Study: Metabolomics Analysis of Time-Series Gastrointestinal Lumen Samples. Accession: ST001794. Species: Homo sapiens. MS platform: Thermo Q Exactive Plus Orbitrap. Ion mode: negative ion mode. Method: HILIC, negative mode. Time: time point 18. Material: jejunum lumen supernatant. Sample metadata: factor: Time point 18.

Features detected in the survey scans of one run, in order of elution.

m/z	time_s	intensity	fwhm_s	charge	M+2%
144.9218	226	5.7e5	1	-	-
132.8662	226	3.3e5	5	-	-
84.0076	226	1.6e5	1	1	-
137.0340	226	5.0e5	2	1	-
103.0384	227	2.4e5	3	-	-
93.0442	227	1.1e5	5	1	-
116.9269	228	3.4e5	3	-	-
98.9375	228	1.0e5	7	-	-
112.9839	229	4.3e5	3	-	-
514.2767	229	8.2e4	13	-	-
138.0180	229	7.5e4	17	-	-
134.8930	229	1.3e5	2	-	-
92.9264	229	9.3e4	1	-	-
89.0228	229	4.3e5	6	-	-
84.0075	229	2.6e5	11	-	-
85.0027	229	1.2e5	10	-	-
144.9218	231	5.7e5	3	-	-
482.2661	231	2.9e5	13	1	31
509.2849	231	1.2e5	13	1	8
98.9375	231	9.4e4	2	-	-
504.2482	231	1.5e5	28	-	-
153.8669	231	1.1e5	45	-	-
65.0129	231	3.3e5	18	-	-
140.9844	232	1.0e5	8	-	-
132.8662	232	3.5e5	5	-	-
116.9192	232	1.6e5	30	-	-
112.9839	233	4.3e5	2	-	-
101.9321	233	2.5e5	11	-	-
89.0228	234	4.1e5	3	-	-
144.9218	234	6.2e5	6	-	-
101.9321	234	2.4e5	2	-	-
94.9234	235	9.6e4	2	-	-
92.9264	236	1.9e5	4	-	-
134.8930	236	1.3e5	6	-	-
138.0180	236	7.5e4	6	-	-
116.9268	237	3.7e5	5	-	-
92.9264	237	2.1e5	1	-	-
140.9843	237	1.0e5	4	-	-
101.9321	237	2.6e5	2	-	-
132.8662	238	3.7e5	3	-	-
168.0287	238	1.7e5	7	-	-
144.9218	238	6.5e5	2	-	-
112.9839	238	5.0e5	4	-	-
89.0228	238	4.2e5	3	-	-
102.9552	238	8.9e4	3	-	-
116.9268	239	3.8e5	2	-	-
94.9234	239	1.9e5	5	-	-
144.9218	239	6.4e5	6	-	-
103.0384	239	1.9e5	9	-	-
61.9868	240	5.0e5	1	-	-
102.9551	240	8.5e4	1	-	-
75.0071	240	8.5e4	27	-	-
87.0071	240	7.3e4	27	-	-
132.8662	240	3.6e5	4	-	-
134.8930	240	1.4e5	5	-	-
89.0228	240	4.8e5	4	-	-
119.9453	241	9.7e4	16	-	-
112.9839	241	5.4e5	3	-	-
92.9264	241	2.8e5	5	-	-
102.9552	241	8.6e4	5	-	-
117.0176	241	5.6e5	1	-	-
94.9234	242	2.0e5	1	-	-
96.9584	242	1.3e5	8	-	-
140.9843	242	8.6e4	1	-	-
92.9264	242	2.7e5	7	-	-
112.9840	242	5.2e5	1	-	-
134.8930	242	1.6e5	9	-	-
113.9246	242	7.1e4	34	-	-
94.9234	242	1.8e5	2	-	-
98.9375	242	1.0e5	12	-	-
140.9844	243	8.9e4	8	-	-
112.9840	244	5.4e5	2	-	-
132.8662	244	3.7e5	2	-	-
94.9234	244	1.6e5	5	-	-
145.9220	244	8.0e4	72	-	-
101.9321	244	2.5e5	10	-	-
99.0071	244	1.9e5	2	-	-
112.9840	245	5.2e5	1	1	-
89.0228	246	6.0e5	3	-	-
144.9218	246	6.1e5	2	-	-
132.8662	246	3.7e5	3	-	-
103.0384	246	1.5e5	3	-	-
297.1518	246	1.2e5	19	-	-
257.9462	246	9.0e4	6	1	-
201.9955	246	7.6e4	6	-	-
102.9303	246	7.4e4	5	-	-
119.0218	246	7.2e4	5	-	-
112.9840	246	5.2e5	2	-	-
174.9764	246	2.5e5	7	-	-
257.0268	246	1.7e5	4	1	-
216.9432	247	1.0e5	6	-	-
73.0279	247	4.7e5	3	-	-
185.0053	247	7.8e4	7	-	-
96.9585	247	1.3e5	6	-	-
116.0238	247	1.3e5	10	1	-
176.9735	247	8.6e4	7	-	-
61.9868	247	4.3e5	1	-	-
99.0071	248	2.6e5	4	1	-
101.9321	248	2.4e5	9	-	-
65.0129	249	2.6e5	6	-	-
92.9264	249	1.9e5	6	-	-
94.9234	249	1.2e5	12	-	-
144.9218	250	5.7e5	6	-	-
112.9840	250	5.1e5	5	-	-
134.8934	250	1.1e5	2	-	-
116.9192	251	1.2e5	16	-	-
73.0279	251	1.7e5	3	-	-
103.0384	251	1.4e5	17	-	-
116.9269	252	3.3e5	1	-	-
75.0071	252	7.8e4	4	-	-
132.8662	252	4.2e5	5	-	-
114.0228	252	1.2e5	2	-	-
140.9844	252	8.9e4	2	-	-
112.9839	253	5.1e5	1	-	-
116.9269	253	3.3e5	1	-	-
100.9593	253	8.7e4	28	-	-
115.0192	253	5.3e5	3	-	-
61.9868	254	5.1e5	1	-	-
133.0297	254	9.9e4	3	-	-
138.0180	254	8.4e4	16	-	-
90.0261	254	2.9e5	3	-	-
89.0070	254	9.9e4	5	-	-
116.9269	254	3.4e5	6	-	-
84.0075	254	2.5e5	6	-	-
85.0027	254	1.2e5	10	-	-
144.9218	254	5.1e5	2	-	-
96.9585	254	1.3e5	9	-	-
171.9454	255	2.4e5	20	1	-
114.0228	255	2.0e5	3	-	-
257.8181	255	1.1e5	30	-	-
65.0129	256	2.3e5	3	-	-
133.0297	256	1.4e5	2	-	-
483.2963	256	4.7e5	14	-	-
146.9814	256	2.1e5	5	-	-
144.9218	257	4.7e5	7	-	-
114.0228	257	2.3e5	1	1	-
117.0176	257	4.7e5	2	-	-
85.0027	257	1.2e5	29	-	-
135.0254	257	2.1e5	4	-	-
101.9321	257	2.2e5	24	-	-
75.0071	257	8.7e4	10	-	-
61.9868	258	5.8e5	6	-	-
114.0228	258	2.4e5	2	-	-
133.0297	258	1.7e5	3	-	-
132.8662	259	5.1e5	6	-	-
113.0228	260	1.6e5	7	-	-
131.0333	260	1.4e5	8	-	-
255.8211	260	9.7e4	47	-	-
115.9190	260	6.5e5	4	-	-
101.0228	260	8.8e4	24	-	-
185.0208	261	4.0e5	7	-	-
149.0439	261	2.3e5	7	-	-
71.0122	261	1.6e5	9	-	-
132.8662	261	5.5e5	2	-	-
65.0129	261	2.3e5	8	-	-
61.9868	262	6.2e5	2	-	-
239.0761	262	3.4e5	7	-	-
114.0228	262	3.3e5	4	-	-
247.0620	262	2.9e5	7	-	-
182.0524	262	2.4e5	18	-	-
89.0387	262	2.4e5	2	-	-
187.0179	262	1.3e5	7	-	-
239.0082	262	1.1e5	17	-	-
175.0404	262	1.1e5	7	-	-
238.0476	262	1.1e5	5	-	-
135.0254	262	3.1e5	6	-	-
116.9270	262	3.1e5	4	-	-
87.0072	262	1.3e5	6	-	-
116.9269	263	3.2e5	3	-	-
89.0066	263	2.2e5	1	-	-
61.9868	263	6.2e5	2	-	-
144.9218	263	3.9e5	4	-	-
202.0707	263	9.7e4	5	-	-
140.9845	263	1.1e5	12	-	-
132.8662	263	6.3e5	3	-	-
133.0297	263	1.8e5	5	-	-
99.9241	263	1.2e5	53	-	-
484.2817	263	1.1e5	12	-	-
197.0302	263	1.1e5	5	-	-
259.1290	263	1.0e5	6	-	-
511.3005	263	8.5e4	11	1	-
121.0278	264	9.6e4	66	-	-
115.9190	264	4.6e5	4	-	-
61.9868	265	6.0e5	3	-	-
114.0228	265	3.5e5	4	-	-
146.9814	265	2.6e5	14	-	-
243.0763	265	1.4e5	7	-	-
279.0670	265	1.2e5	13	1	-
116.0240	265	9.6e4	7	-	-
148.9785	265	8.7e4	17	-	-
248.9207	266	7.4e4	89	-	-
87.0072	266	1.6e5	4	-	-
194.9924	266	7.4e4	12	-	-
192.9967	266	1.8e5	14	-	-
140.9845	266	1.2e5	11	-	-
213.0030	266	7.8e4	16	-	-
135.0254	267	3.9e5	8	1	-
188.9481	267	1.2e5	15	-	-
138.0180	267	8.5e4	15	-	-
114.0228	267	3.3e5	1	-	-
229.9512	267	1.7e5	16	-	-
174.0004	267	8.2e4	13	-	-
134.8635	267	4.8e5	23	-	-
134.0290	267	9.7e4	15	-	-
243.9669	267	6.0e5	16	-	-
136.8615	267	2.0e5	18	-	-
199.8036	267	9.9e4	18	-	-
237.0039	267	7.7e4	17	-	-
137.0208	268	9.4e4	17	-	-
186.0441	269	6.1e5	14	1	27
115.9190	269	3.7e5	1	-	-
197.8065	269	2.2e5	17	-	-
61.9868	269	5.1e5	3	-	-
114.0228	269	3.4e5	6	1	-
195.8094	269	1.9e5	17	-	-
381.9844	269	1.8e5	4	1	-
258.0470	269	1.5e5	4	1	-
233.0434	269	1.0e5	14	-	-
253.0100	269	9.5e4	3	-	-
391.1108	269	3.4e5	3	1	-
87.0072	270	1.6e5	21	-	-
179.0325	270	9.6e4	18	-	-
215.7801	270	1.7e5	2	-	-
196.0480	270	1.3e5	5	-	-
178.8137	270	4.9e5	2	-	-
144.9218	270	3.2e5	16	-	-
176.8158	270	3.1e5	2	-	-
213.7826	270	2.6e5	2	-	-
65.0129	270	2.5e5	6	-	-
180.8114	270	2.2e5	2	-	-
211.7849	270	1.5e5	2	-	-
257.7325	271	3.3e5	3	-	-
259.7304	271	3.0e5	3	-	-
261.7282	271	1.1e5	3	-	-
255.7345	271	1.1e5	3	-	-
241.7567	271	1.0e5	2	-	-
136.8758	271	8.0e4	2	-	-
138.8737	271	7.6e4	2	-	-
287.7041	272	1.0e5	3	-	-
528.2313	272	4.5e5	4	1	85
301.7690	272	8.8e4	9	-	-
162.8393	273	5.6e5	2	-	-
265.8513	273	2.3e5	7	1	106
455.8672	273	1.1e5	5	-	-
180.8255	273	4.9e5	6	-	-
184.8214	273	4.5e5	6	-	-
180.8406	274	5.6e5	5	-	-
178.8426	274	5.3e5	5	-	-
203.9015	274	3.6e5	5	-	-
177.8680	274	2.8e5	4	-	-
296.6858	274	2.6e5	5	-	-
330.8836	274	1.9e5	5	-	-
298.6844	274	1.8e5	5	-	-
332.8815	274	1.7e5	5	-	-
373.6055	274	1.6e5	5	-	-
218.8948	274	1.5e5	7	-	-
175.8701	274	1.5e5	4	-	-
179.8659	274	1.4e5	4	-	-
233.9306	274	1.3e5	6	-	-
459.8634	274	1.0e5	5	-	-
253.0918	274	8.4e4	5	-	-
181.8407	274	7.5e4	4	-	-
223.8592	274	7.3e4	7	-	-
89.0081	274	2.3e5	6	-	-
129.0176	274	1.9e5	2	-	-
159.0284	274	1.4e5	2	-	-
216.8968	274	7.6e4	8	-	-
299.6839	275	2.6e5	7	-	-
377.6013	275	1.5e5	5	-	-
126.9207	275	1.5e5	5	-	-
124.9227	275	1.5e5	5	-	-
457.8653	275	1.4e5	5	-	-
307.6761	275	1.1e5	7	-	-
343.8788	275	7.4e4	5	-	-
305.6780	275	5.2e5	7	-	-
294.6874	275	2.1e5	5	1	-
389.6672	275	1.2e5	4	-	-
391.6652	275	9.4e4	5	-	-
375.6034	275	1.7e5	5	-	-
116.0240	275	1.2e5	12	-	-
331.6538	276	1.5e5	6	-	-
345.7175	276	8.9e4	7	-	-
129.0176	276	2.9e5	2	-	-
226.7597	276	2.6e5	8	-	-
329.6561	276	1.6e5	6	-	-
80.9184	276	9.7e4	5	-	-
223.0447	276	5.1e5	4	1	-
177.0390	276	4.1e5	4	-	-
159.0285	276	2.9e5	3	1	-
250.7377	276	1.1e5	8	-	-
275.0570	276	9.2e4	6	-	-
333.6516	276	7.4e4	6	-	-
252.7355	276	7.2e4	8	-	-
287.7041	277	1.0e5	4	-	-
65.0129	277	3.1e5	6	-	-
129.0177	277	2.8e5	6	-	-
285.7066	277	1.2e5	4	-	-
190.9311	277	1.3e5	5	-	-
267.0712	278	3.2e5	4	1	-
213.0158	278	2.9e5	4	1	33
111.0071	278	1.2e5	3	-	-
257.7326	278	2.9e5	4	-	-
255.7346	278	1.3e5	4	-	-
138.8738	278	1.1e5	4	-	-
261.7282	278	1.1e5	4	-	-
192.9291	278	1.1e5	10	-	-
241.7569	278	9.6e4	5	-	-
259.7304	279	2.6e5	4	-	-
132.8661	279	1.7e5	2	-	-
136.8759	279	1.2e5	3	-	-
206.7878	279	7.2e4	4	-	-
243.7541	279	7.2e4	5	-	-
180.8115	279	3.1e5	5	-	-
116.9269	279	3.0e5	6	-	-
178.8137	279	6.4e5	5	-	-
176.8158	279	4.0e5	5	-	-
135.0257	279	3.2e5	2	-	-
99.0071	279	2.2e5	4	-	-
213.7826	279	2.0e5	4	-	-
211.7849	279	1.3e5	4	-	-
111.0071	279	1.2e5	3	-	-
138.0180	279	7.6e4	14	-	-
221.9016	279	7.5e4	6	-	-
61.9868	280	5.9e5	4	-	-
115.9191	280	3.2e5	5	-	-
137.0340	280	2.8e5	5	1	-
281.0504	280	2.7e5	5	1	-
133.0297	280	2.0e5	5	-	-
263.0398	280	1.3e5	5	1	-
201.0367	280	6.5e5	5	1	-
173.0076	280	2.8e5	5	1	-
146.9814	280	2.2e5	4	-	-
215.7802	280	1.3e5	5	-	-
92.9264	280	9.7e4	3	-	-
174.0005	280	7.7e4	4	-	-
135.0254	281	3.8e5	5	-	-
114.0228	281	3.4e5	4	1	28
157.0103	281	2.5e5	6	-	-
142.9970	281	1.9e5	6	-	-
192.9967	281	1.2e5	5	-	-
140.9845	281	8.2e4	6	-	-
61.9868	281	5.8e5	4	-	-
78.9173	281	5.3e5	3	-	-
242.0520	281	3.4e5	5	1	-
243.9909	281	1.8e5	6	1	-
254.0143	281	1.8e5	5	-	-
229.9512	281	1.7e5	6	-	-
134.0290	281	9.9e4	6	-	-
257.8181	281	7.9e4	5	-	-
99.9242	281	7.5e4	10	-	-
255.8212	281	7.3e4	5	-	-
179.0324	282	8.0e4	9	-	-
112.9840	282	3.7e5	6	-	-
89.0382	282	2.9e5	7	-	-
89.0079	282	2.8e5	2	-	-
89.0260	282	2.2e5	5	-	-
195.8095	282	2.1e5	3	-	-
161.0249	282	1.4e5	8	-	-
199.8036	282	1.3e5	4	-	-
186.9215	282	1.0e5	5	-	-
506.2637	282	9.0e4	2	1	30
560.3186	282	7.2e4	2	1	-
197.8066	282	3.1e5	3	-	-
530.2296	282	1.3e5	7	-	-
98.9052	283	7.4e4	4	-	-
169.8325	283	2.5e5	5	-	-
167.8352	283	2.2e5	5	-	-
171.8301	283	1.3e5	5	-	-
89.0077	284	2.2e5	1	-	-
448.1299	286	4.1e5	2	1	-
528.2319	286	1.1e5	7	-	-
511.3005	286	6.4e5	16	-	-
486.2774	286	1.1e5	12	-	-
445.6987	286	8.2e4	3	-	-
448.2369	286	7.4e4	2	-	-
448.1397	287	2.7e5	2	-	-
546.3228	287	4.7e5	14	-	-
448.4776	287	4.3e5	3	1	-
540.3346	287	3.2e5	4	1	-
448.1218	287	2.9e5	1	1	-
512.3048	287	2.3e5	10	-	-
448.2470	287	1.5e5	3	-	-
191.0182	287	1.2e5	15	-	-
450.9347	287	8.9e4	4	-	-
484.2815	288	4.1e5	12	-	-
213.0029	288	1.2e5	12	-	-
194.9924	288	9.3e4	7	-	-
90.0261	288	5.1e5	8	-	-
547.3263	288	1.6e5	7	1	-
100.9321	289	6.3e5	1	-	-
448.1304	289	3.4e5	1	1	-
448.4897	289	2.1e5	1	-	-
545.3257	289	1.1e5	8	-	-
448.3626	290	1.4e5	14	-	-
589.2322	290	1.7e5	10	-	-
116.0238	290	1.2e5	9	-	-
449.1408	290	1.1e5	2	-	-
304.2066	291	8.9e4	3	-	-
538.3200	292	1.2e5	4	-	-
549.2319	292	1.0e5	9	-	-
